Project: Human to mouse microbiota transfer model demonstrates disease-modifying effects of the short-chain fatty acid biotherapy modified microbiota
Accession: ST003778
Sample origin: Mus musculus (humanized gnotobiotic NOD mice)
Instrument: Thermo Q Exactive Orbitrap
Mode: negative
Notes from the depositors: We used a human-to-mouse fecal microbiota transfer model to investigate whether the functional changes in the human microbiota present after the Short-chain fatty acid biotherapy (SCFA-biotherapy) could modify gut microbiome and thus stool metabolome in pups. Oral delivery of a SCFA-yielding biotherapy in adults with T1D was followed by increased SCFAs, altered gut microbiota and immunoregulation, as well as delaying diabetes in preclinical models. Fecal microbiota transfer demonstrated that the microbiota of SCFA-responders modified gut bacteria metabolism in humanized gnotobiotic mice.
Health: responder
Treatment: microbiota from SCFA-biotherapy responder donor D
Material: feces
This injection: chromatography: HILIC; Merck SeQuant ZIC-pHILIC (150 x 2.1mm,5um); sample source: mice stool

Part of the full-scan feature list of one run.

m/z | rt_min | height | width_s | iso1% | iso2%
373.168 | 4.69 | 4.6e6 | 5 | - | -
367.213 | 4.69 | 4.2e6 | 9 | - | -
383.208 | 4.69 | 4.2e6 | 7 | - | -
275.114 | 4.69 | 3.8e6 | 5 | - | -
638.313 | 4.69 | 3.5e6 | 8 | - | -
233.605 | 4.69 | 3.4e6 | 7 | - | -
528.264 | 4.69 | 3.3e6 | 13 | - | -
183.103 | 4.69 | 3.3e6 | 21 | - | -
375.184 | 4.69 | 3.3e6 | 5 | - | -
407.208 | 4.69 | 3.2e6 | 6 | - | -
430.226 | 4.69 | 3.1e6 | 9 | - | -
215.617 | 4.69 | 2.9e6 | 5 | - | -
283.146 | 4.71 | 3.8e8 | 11 | 32 | -
567.300 | 4.71 | 6.1e7 | 7 | 31 | -
250.158 | 4.71 | 3.8e7 | 8 | 33 | -
291.144 | 4.71 | 2.4e7 | 12 | 33 | -
196.094 | 4.71 | 1.9e7 | 6 | 30 | -
210.126 | 4.71 | 8.7e6 | 6 | 30 | -
502.325 | 4.71 | 8.5e6 | 31 | - | -
194.078 | 4.71 | 8.4e6 | 7 | - | -
263.629 | 4.71 | 6.1e6 | 8 | - | -
409.190 | 4.71 | 5.9e6 | 6 | 34 | -
581.279 | 4.71 | 5.7e6 | 48 | 36 | -
304.117 | 4.71 | 5.3e6 | 6 | - | -
423.205 | 4.71 | 5.1e6 | 8 | 59 | -
298.133 | 4.71 | 4.6e6 | 12 | 54 | -
263.129 | 4.71 | 4.3e6 | 26 | - | -
543.243 | 4.71 | 4.2e6 | 5 | 64 | -
287.612 | 4.71 | 4.0e6 | 5 | 40 | -
421.259 | 4.71 | 3.6e6 | 7 | - | -
371.229 | 4.71 | 3.5e6 | 9 | - | -
391.179 | 4.71 | 3.3e6 | 8 | - | -
264.140 | 4.71 | 3.2e6 | 16 | - | -
385.223 | 4.71 | 3.0e6 | 7 | - | -
172.111 | 4.72 | 8.9e6 | 7 | 25 | -
150.097 | 4.72 | 3.2e6 | 5 | - | -
241.115 | 4.72 | 2.9e6 | 6 | - | -
407.280 | 4.84 | 1.6e8 | 7 | 26 | 4
243.171 | 4.84 | 4.1e7 | 8 | 10 | -
305.125 | 4.84 | 2.9e7 | 14 | 36 | -
314.209 | 4.84 | 7.2e6 | 6 | 19 | -
275.114 | 4.84 | 5.9e6 | 5 | - | -
306.124 | 4.84 | 4.1e6 | 5 | - | -
326.208 | 4.84 | 3.5e6 | 5 | - | -
238.108 | 4.84 | 3.2e6 | 10 | - | -
343.213 | 4.86 | 7.2e7 | 5 | 23 | -
295.609 | 4.86 | 3.5e7 | 5 | 43 | -
345.229 | 4.86 | 2.6e7 | 5 | 21 | -
171.103 | 4.86 | 2.1e7 | 5 | - | -
172.111 | 4.86 | 1.7e7 | 5 | 21 | -
330.203 | 4.86 | 1.6e7 | 6 | 19 | -
196.094 | 4.86 | 1.5e7 | 4 | 23 | -
263.140 | 4.86 | 1.4e7 | 6 | - | -
194.078 | 4.86 | 1.1e7 | 5 | 13 | -
261.127 | 4.86 | 1.1e7 | 7 | 16 | -
530.280 | 4.86 | 1.1e7 | 7 | - | -
637.309 | 4.86 | 1.0e7 | 6 | 35 | -
242.107 | 4.86 | 8.4e6 | 6 | 26 | -
211.134 | 4.86 | 7.7e6 | 5 | - | -
423.275 | 4.86 | 6.7e6 | 6 | 26 | -
371.231 | 4.86 | 6.6e6 | 5 | - | -
427.233 | 4.86 | 6.5e6 | 5 | - | -
267.160 | 4.86 | 6.0e6 | 8 | 20 | -
364.188 | 4.86 | 5.3e6 | 8 | - | -
487.237 | 4.86 | 5.3e6 | 6 | - | -
150.097 | 4.86 | 5.1e6 | 5 | - | -
377.198 | 4.86 | 4.9e6 | 7 | - | -
379.212 | 4.86 | 4.9e6 | 6 | - | -
273.171 | 4.86 | 4.7e6 | 5 | - | -
263.628 | 4.86 | 4.6e6 | 5 | - | -
301.200 | 4.86 | 4.5e6 | 5 | - | -
357.191 | 4.86 | 4.3e6 | 5 | - | -
401.240 | 4.86 | 4.1e6 | 5 | - | -
203.129 | 4.86 | 4.1e6 | 7 | - | -
455.731 | 4.86 | 3.8e6 | 5 | - | -
195.086 | 4.86 | 3.7e6 | 5 | - | -
327.181 | 4.86 | 3.4e6 | 5 | - | -
273.135 | 4.86 | 3.3e6 | 5 | - | -
383.208 | 4.86 | 3.3e6 | 5 | - | -
255.160 | 4.86 | 2.9e6 | 5 | - | -
296.617 | 4.87 | 1.5e8 | 7 | 32 | -
229.156 | 4.87 | 5.1e7 | 8 | 12 | 3
243.115 | 4.87 | 2.3e7 | 7 | 25 | -
297.616 | 4.87 | 1.6e7 | 7 | 24 | -
300.193 | 4.87 | 1.4e7 | 7 | - | -
257.148 | 4.87 | 1.3e7 | 6 | - | -
359.207 | 4.87 | 1.3e7 | 6 | 21 | -
357.214 | 4.87 | 9.9e6 | 8 | 20 | -
361.223 | 4.87 | 7.6e6 | 10 | 19 | -
225.114 | 4.87 | 6.4e6 | 5 | - | -
258.155 | 4.87 | 6.1e6 | 5 | - | -
389.164 | 4.87 | 4.8e6 | 5 | - | -
232.114 | 4.87 | 4.3e6 | 5 | - | -
334.178 | 4.87 | 4.3e6 | 7 | 36 | -
223.170 | 4.87 | 4.1e6 | 7 | - | -
271.155 | 4.87 | 3.7e6 | 7 | - | -
281.140 | 4.87 | 3.3e6 | 6 | - | -
356.183 | 4.87 | 2.9e6 | 9 | - | -
227.129 | 4.89 | 7.0e6 | 12 | - | -
319.074 | 4.89 | 3.0e6 | 9 | 35 | -
316.188 | 4.92 | 6.5e6 | 15 | - | -
381.228 | 4.92 | 4.2e6 | 14 | 21 | -
594.241 | 4.93 | 7.9e6 | 15 | 35 | 18
247.111 | 4.98 | 3.1e6 | 15 | - | -
343.198 | 4.98 | 2.9e6 | 17 | - | -
129.056 | 4.99 | 7.0e6 | 18 | - | -
182.046 | 4.99 | 6.4e6 | 21 | 11 | -
293.151 | 5.06 | 7.9e6 | 23 | - | -
257.138 | 5.07 | 2.9e6 | 19 | - | -
215.140 | 5.09 | 7.4e6 | 24 | 11 | -
285.171 | 5.10 | 3.0e7 | 24 | 23 | 3
229.144 | 5.30 | 4.3e6 | 33 | - | -
408.283 | 5.71 | 5.8e6 | 18 | - | -
343.214 | 5.77 | 5.1e6 | 19 | - | -
300.193 | 5.84 | 3.4e6 | 18 | 19 | -
316.188 | 5.87 | 3.8e6 | 8 | - | -
243.114 | 5.87 | 3.1e6 | 17 | 25 | -
101.061 | 5.89 | 8.5e6 | 92 | - | -
231.135 | 5.95 | 5.1e6 | 69 | - | -
201.124 | 5.99 | 9.6e6 | 94 | - | -
270.049 | 6.18 | 1.8e7 | 90 | 12 | -
112.986 | 6.18 | 5.1e6 | 51 | - | -
269.045 | 6.22 | 1.1e8 | 90 | - | -
253.051 | 6.22 | 4.5e7 | 61 | 16 | -
87.045 | 6.74 | 3.5e6 | 9 | - | -
87.045 | 7.20 | 4.4e6 | 30 | - | -
87.045 | 7.26 | 4.7e6 | 7 | 7 | -
106.041 | 7.47 | 5.5e6 | 4 | - | -
270.049 | 7.52 | 1.2e7 | 16 | 12 | -
514.324 | 7.52 | 3.1e6 | 16 | 22 | -
87.045 | 7.53 | 5.4e6 | 14 | - | -
323.124 | 7.53 | 4.1e6 | 24 | 32 | -
114.936 | 7.53 | 3.1e6 | 11 | - | -
293.176 | 7.53 | 2.9e6 | 40 | - | -
106.041 | 7.56 | 5.1e6 | 4 | - | -
179.035 | 7.56 | 4.2e6 | 9 | - | -
567.299 | 7.58 | 2.5e7 | 6 | 35 | -
291.144 | 7.58 | 1.5e7 | 11 | 48 | -
288.620 | 7.58 | 1.4e7 | 5 | - | -
304.116 | 7.58 | 1.1e7 | 6 | 46 | -
131.071 | 7.58 | 4.9e6 | 10 | - | -
621.266 | 7.58 | 3.9e6 | 8 | - | -
283.146 | 7.59 | 2.0e8 | 5 | 35 | -
249.150 | 7.59 | 8.6e6 | 9 | 33 | -
451.328 | 7.59 | 8.0e6 | 9 | - | -
235.118 | 7.59 | 6.0e6 | 6 | 30 | -
298.133 | 7.59 | 5.5e6 | 7 | 36 | -
941.511 | 7.59 | 5.0e6 | 10 | 61 | -
243.171 | 7.59 | 4.8e6 | 21 | 15 | -
327.135 | 7.59 | 3.9e6 | 10 | - | -
267.133 | 7.59 | 3.8e6 | 12 | 24 | -
234.109 | 7.59 | 3.5e6 | 10 | 37 | -
237.124 | 7.59 | 3.5e6 | 8 | - | -
296.163 | 7.59 | 3.0e6 | 10 | - | -
503.336 | 7.59 | 2.9e6 | 12 | - | -
190.018 | 7.59 | 2.9e6 | 5 | - | -
305.125 | 7.61 | 1.7e8 | 5 | 32 | -
343.214 | 7.61 | 1.7e7 | 9 | - | -
225.161 | 7.61 | 8.9e6 | 7 | - | -
513.330 | 7.61 | 8.5e6 | 8 | - | -
317.641 | 7.61 | 5.2e6 | 5 | - | -
739.497 | 7.61 | 3.9e6 | 9 | 40 | -
295.609 | 7.63 | 9.2e7 | 7 | 35 | -
250.158 | 7.63 | 2.0e7 | 9 | 25 | -
487.342 | 7.63 | 1.1e7 | 12 | 26 | -
501.322 | 7.63 | 1.1e7 | 11 | 37 | -
204.091 | 7.63 | 4.7e6 | 9 | - | -
323.077 | 7.63 | 3.5e6 | 10 | - | -
171.103 | 7.63 | 3.4e6 | 15 | - | -
677.495 | 7.63 | 3.2e6 | 9 | - | -
296.617 | 7.64 | 1.1e9 | 5 | 29 | -
297.616 | 7.64 | 1.3e8 | 5 | 25 | -
253.051 | 7.64 | 8.3e7 | 12 | 18 | 2
315.124 | 7.64 | 6.2e7 | 7 | 20 | -
101.061 | 7.64 | 5.6e7 | 6 | 6 | -
232.028 | 7.64 | 5.1e7 | 6 | 10 | -
243.115 | 7.64 | 4.4e7 | 9 | 33 | -
594.241 | 7.64 | 3.5e7 | 4 | 24 | 12
319.075 | 7.64 | 1.8e7 | 8 | 36 | -
487.237 | 7.64 | 9.2e6 | 11 | - | -
304.069 | 7.64 | 8.9e6 | 12 | - | -
543.243 | 7.64 | 6.6e6 | 5 | 27 | -
272.060 | 7.64 | 6.5e6 | 6 | - | -
288.088 | 7.64 | 5.5e6 | 7 | - | -
417.662 | 7.64 | 5.3e6 | 4 | 52 | -
639.156 | 7.64 | 5.0e6 | 14 | - | -
429.093 | 7.64 | 4.7e6 | 5 | - | -
194.078 | 7.64 | 4.3e6 | 7 | - | -
258.155 | 7.64 | 4.0e6 | 8 | - | -
303.607 | 7.64 | 3.8e6 | 5 | - | -
215.104 | 7.64 | 3.7e6 | 7 | - | -
1059.497 | 7.64 | 3.6e6 | 7 | - | -
146.028 | 7.64 | 3.6e6 | 7 | - | -
529.246 | 7.64 | 3.3e6 | 8 | 54 | -
263.071 | 7.64 | 3.2e6 | 5 | - | -
294.098 | 7.64 | 3.2e6 | 9 | - | -
268.084 | 7.64 | 3.2e6 | 8 | - | -
225.077 | 7.64 | 3.1e6 | 8 | - | -
395.097 | 7.64 | 3.0e6 | 8 | - | -
351.039 | 7.64 | 3.0e6 | 10 | - | -
318.066 | 7.64 | 2.9e6 | 7 | - | -
269.067 | 7.66 | 6.8e7 | 7 | 18 | -
438.262 | 7.66 | 3.6e7 | 5 | 23 | -
452.278 | 7.66 | 1.8e7 | 5 | 26 | -
257.148 | 7.66 | 8.3e6 | 7 | 39 | -
517.318 | 7.66 | 5.4e6 | 9 | 34 | -
391.286 | 7.66 | 4.9e6 | 13 | 29 | -
317.139 | 7.66 | 4.5e6 | 7 | - | -
210.041 | 7.66 | 3.9e6 | 8 | - | -
223.061 | 7.66 | 3.8e6 | 7 | - | -
213.041 | 7.66 | 2.9e6 | 6 | - | -
125.036 | 7.67 | 9.1e7 | 5 | 6 | 2
514.284 | 7.67 | 8.8e7 | 11 | 28 | 6
407.280 | 7.67 | 8.3e7 | 9 | 29 | 5
121.041 | 7.67 | 5.5e7 | 5 | 6 | 2
329.103 | 7.67 | 3.4e7 | 8 | 21 | -
241.083 | 7.67 | 2.9e7 | 5 | 11 | -
282.138 | 7.67 | 2.1e7 | 5 | 35 | -
293.151 | 7.67 | 2.1e7 | 8 | 17 | -
229.155 | 7.67 | 2.0e7 | 4 | - | -
290.136 | 7.67 | 1.9e7 | 11 | 33 | -
239.056 | 7.67 | 1.6e7 | 5 | 12 | -
215.140 | 7.67 | 1.3e7 | 8 | - | -
300.193 | 7.67 | 1.2e7 | 4 | - | -
303.123 | 7.67 | 1.1e7 | 6 | - | -
530.279 | 7.67 | 1.1e7 | 8 | 20 | -
289.129 | 7.67 | 1.1e7 | 4 | 32 | -
357.214 | 7.67 | 1.0e7 | 5 | - | -
251.056 | 7.67 | 8.1e6 | 7 | - | -
424.247 | 7.67 | 7.2e6 | 4 | 29 | -
316.188 | 7.67 | 6.7e6 | 5 | - | -
307.072 | 7.67 | 6.3e6 | 6 | - | -
359.208 | 7.67 | 6.2e6 | 6 | - | -
265.120 | 7.67 | 6.1e6 | 8 | - | -
637.309 | 7.67 | 6.0e6 | 8 | 44 | -
172.111 | 7.67 | 5.7e6 | 6 | - | -
113.036 | 7.67 | 5.6e6 | 5 | - | -
344.217 | 7.67 | 5.5e6 | 9 | - | -
364.187 | 7.67 | 5.4e6 | 9 | - | -
330.203 | 7.67 | 5.2e6 | 5 | - | -
371.229 | 7.67 | 5.1e6 | 5 | - | -
267.051 | 7.67 | 4.6e6 | 9 | - | -
327.218 | 7.67 | 4.4e6 | 5 | - | -
609.146 | 7.67 | 4.3e6 | 31 | - | -
334.178 | 7.67 | 4.0e6 | 5 | - | -
115.040 | 7.67 | 3.8e6 | 8 | - | -
342.265 | 7.67 | 3.5e6 | 6 | - | -
314.209 | 7.67 | 3.5e6 | 4 | - | -
399.167 | 7.67 | 3.1e6 | 6 | - | -
287.612 | 7.67 | 3.0e6 | 13 | - | -
167.071 | 7.67 | 2.9e6 | 4 | - | -
201.124 | 7.69 | 1.2e8 | 7 | 9 | 2
285.171 | 7.69 | 4.9e7 | 7 | 30 | -
149.028 | 7.69 | 3.4e7 | 7 | - | -
227.129 | 7.69 | 3.2e7 | 7 | 17 | -
231.135 | 7.69 | 2.9e7 | 10 | 12 | -
128.018 | 7.69 | 1.7e7 | 6 | - | -
235.108 | 7.69 | 1.6e7 | 6 | 13 | -
271.083 | 7.69 | 1.2e7 | 7 | - | -
279.136 | 7.69 | 9.8e6 | 7 | - | -
242.107 | 7.69 | 8.2e6 | 10 | - | -
302.172 | 7.69 | 8.0e6 | 7 | - | -
194.049 | 7.69 | 7.5e6 | 7 | - | -
345.228 | 7.69 | 7.4e6 | 7 | - | -
227.140 | 7.69 | 7.4e6 | 10 | - | -
264.088 | 7.69 | 6.9e6 | 6 | - | -
361.223 | 7.69 | 6.7e6 | 8 | 28 | -
423.275 | 7.69 | 6.3e6 | 7 | 30 | -
272.162 | 7.69 | 6.3e6 | 6 | - | -
196.094 | 7.69 | 6.0e6 | 9 | 33 | -
380.182 | 7.69 | 5.8e6 | 8 | - | -
350.172 | 7.69 | 5.7e6 | 8 | 32 | -
311.106 | 7.69 | 5.6e6 | 7 | - | -
381.228 | 7.69 | 5.5e6 | 8 | - | -
181.051 | 7.69 | 5.1e6 | 8 | - | -
158.082 | 7.69 | 5.1e6 | 6 | - | -
135.045 | 7.69 | 4.8e6 | 7 | - | -
210.126 | 7.69 | 4.4e6 | 4 | - | -
126.002 | 7.69 | 4.4e6 | 6 | - | -
113.024 | 7.69 | 3.7e6 | 6 | - | -
184.061 | 7.69 | 3.5e6 | 11 | - | -
367.212 | 7.69 | 3.4e6 | 5 | - | -
91.055 | 7.69 | 3.3e6 | 9 | - | -
273.135 | 7.69 | 3.2e6 | 6 | - | -
128.035 | 7.69 | 3.2e6 | 6 | - | -
298.177 | 7.69 | 3.2e6 | 6 | - | -
195.588 | 7.69 | 3.2e6 | 5 | - | -
117.056 | 7.70 | 3.1e7 | 8 | - | -
195.066 | 7.70 | 2.7e7 | 8 | 7 | -
121.029 | 7.70 | 2.4e7 | 7 | - | -
284.126 | 7.70 | 1.1e7 | 10 | - | -
103.040 | 7.70 | 6.0e6 | 7 | - | -
359.113 | 7.70 | 5.3e6 | 9 | - | -
151.040 | 7.70 | 4.7e6 | 9 | - | -
287.077 | 7.70 | 4.2e6 | 8 | - | -
343.197 | 7.70 | 3.8e6 | 9 | - | -
188.035 | 7.70 | 3.8e6 | 9 | - | -
257.067 | 7.70 | 3.8e6 | 10 | - | -
215.049 | 7.70 | 3.6e6 | 7 | - | -
174.023 | 7.70 | 3.2e6 | 8 | - | -
87.045 | 7.72 | 9.7e7 | 9 | 6 | -
185.046 | 7.72 | 7.8e6 | 10 | - | -
176.039 | 7.72 | 6.8e6 | 8 | - | -
220.062 | 7.72 | 5.6e6 | 9 | - | -
189.040 | 7.72 | 5.6e6 | 10 | - | -
198.041 | 7.72 | 5.0e6 | 7 | - | -
172.061 | 7.72 | 3.7e6 | 6 | - | -
144.067 | 7.72 | 3.2e6 | 12 | - | -
196.062 | 7.73 | 8.1e6 | 12 | - | -
138.056 | 7.73 | 4.5e6 | 15 | - | -
215.057 | 7.73 | 4.4e6 | 11 | - | -
273.062 | 7.73 | 3.8e6 | 12 | - | -
203.056 | 7.75 | 4.0e6 | 18 | - | -
253.131 | 7.75 | 3.5e6 | 9 | - | -
285.041 | 7.76 | 8.2e6 | 20 | 18 | -
114.056 | 7.76 | 4.0e6 | 10 | - | -
144.012 | 7.76 | 3.2e6 | 15 | - | -
197.045 | 7.78 | 2.9e6 | 17 | - | -
193.050 | 7.79 | 5.8e6 | 11 | - | -
180.034 | 7.84 | 6.7e6 | 14 | 7 | -
134.047 | 7.85 | 4.0e6 | 13 | - | -
251.104 | 7.88 | 8.0e6 | 28 | 14 | -
287.056 | 7.90 | 1.7e7 | 19 | 17 | -
165.056 | 7.91 | 2.6e8 | 12 | 10 | 1
121.066 | 7.91 | 1.4e7 | 13 | 9 | -
119.050 | 7.91 | 7.0e6 | 13 | 10 | -
173.045 | 7.91 | 4.6e6 | 18 | 7 | -
431.119 | 7.93 | 1.4e7 | 16 | 22 | 7
122.025 | 7.94 | 2.9e7 | 15 | 8 | -
267.146 | 7.94 | 3.2e6 | 28 | - | -
157.062 | 7.97 | 1.8e7 | 11 | 7 | -
222.044 | 7.99 | 5.5e6 | 16 | 9 | -
331.119 | 7.99 | 3.4e6 | 19 | 21 | -
288.156 | 8.00 | 5.4e6 | 39 | 15 | -
301.056 | 8.00 | 2.9e6 | 14 | 14 | -
258.146 | 8.03 | 8.7e6 | 59 | - | -
298.070 | 8.03 | 4.5e6 | 103 | - | -
146.061 | 8.05 | 9.5e6 | 14 | - | -
190.051 | 8.06 | 1.7e8 | 14 | 11 | 1
216.088 | 8.06 | 7.5e6 | 39 | - | -
318.167 | 8.08 | 3.1e6 | 38 | 19 | -
229.072 | 8.11 | 4.4e6 | 23 | 13 | -
185.057 | 8.13 | 9.5e6 | 13 | 9 | -
304.614 | 8.13 | 2.9e6 | 18 | 36 | -
264.088 | 8.16 | 3.4e6 | 15 | 15 | -
613.389 | 8.16 | 3.3e6 | 25 | - | -
225.088 | 8.17 | 6.1e6 | 48 | 13 | -
224.056 | 8.20 | 1.3e7 | 24 | 11 | -
209.012 | 8.20 | 6.3e6 | 66 | - | -
229.144 | 8.20 | 3.9e6 | 34 | 14 | -
219.080 | 8.20 | 3.7e6 | 37 | - | -
255.088 | 8.20 | 2.9e6 | 19 | - | -
217.119 | 8.23 | 2.3e7 | 45 | 10 | -
187.109 | 8.23 | 1.5e7 | 66 | - | -
176.075 | 8.25 | 3.3e6 | 15 | 11 | -
204.067 | 8.34 | 9.9e6 | 14 | - | -
165.056 | 8.38 | 5.7e7 | 15 | 9 | 1
159.030 | 8.46 | 6.2e6 | 17 | - | -
184.061 | 8.47 | 5.5e6 | 20 | 10 | -
315.167 | 8.47 | 3.3e6 | 60 | - | -
283.064 | 8.47 | 2.9e6 | 27 | 30 | -
259.082 | 8.50 | 3.4e6 | 23 | - | -
254.070 | 8.53 | 7.7e6 | 16 | 10 | 5
171.030 | 8.55 | 5.9e6 | 16 | 8 | -
236.056 | 8.56 | 5.4e6 | 15 | 13 | -
231.051 | 8.61 | 1.5e7 | 16 | 10 | -
111.020 | 8.63 | 5.5e6 | 12 | 4 | -
373.177 | 8.63 | 3.5e6 | 18 | 22 | -
188.035 | 8.66 | 1.8e7 | 16 | 14 | -
143.046 | 8.66 | 8.2e6 | 13 | - | -
144.045 | 8.66 | 4.7e6 | 16 | - | -
234.044 | 8.67 | 5.7e6 | 13 | 11 | -
270.110 | 8.69 | 4.8e6 | 27 | 12 | -
179.039 | 8.69 | 4.5e6 | 18 | - | -
164.986 | 8.70 | 1.6e7 | 13 | 4 | 5
134.047 | 8.72 | 5.4e6 | 16 | 8 | -
132.012 | 8.72 | 5.4e6 | 16 | 5 | 5
221.093 | 8.72 | 4.6e6 | 22 | - | -
218.103 | 8.73 | 1.6e7 | 41 | 11 | -
244.130 | 8.79 | 6.9e6 | 51 | - | -
220.101 | 8.85 | 6.4e6 | 15 | 10 | 11
153.019 | 8.87 | 4.2e7 | 14 | 8 | 1
181.051 | 8.87 | 7.3e6 | 14 | 10 | -
221.067 | 8.87 | 4.6e6 | 24 | - | -
160.007 | 8.87 | 3.1e6 | 20 | - | -
161.046 | 8.88 | 1.9e7 | 21 | 7 | 1
428.085 | 8.91 | 4.1e6 | 17 | 41 | -
225.007 | 8.96 | 6.6e6 | 21 | 7 | 5
147.066 | 9.01 | 2.9e6 | 36 | 8 | -
228.034 | 9.10 | 4.9e6 | 19 | 14 | -
177.040 | 9.10 | 2.9e6 | 16 | 8 | -
330.115 | 9.11 | 3.2e6 | 21 | 42 | -
251.079 | 9.34 | 2.5e7 | 15 | 11 | 2
190.018 | 9.34 | 1.3e7 | 20 | 7 | 5
597.146 | 9.34 | 6.4e6 | 45 | 29 | -
166.018 | 9.36 | 1.9e7 | 15 | 4 | 5
431.120 | 9.36 | 9.7e6 | 20 | 19 | 5
243.124 | 9.40 | 4.9e6 | 17 | - | -
110.976 | 9.40 | 3.1e6 | 14 | - | -
396.127 | 9.49 | 6.6e6 | 15 | 21 | 9
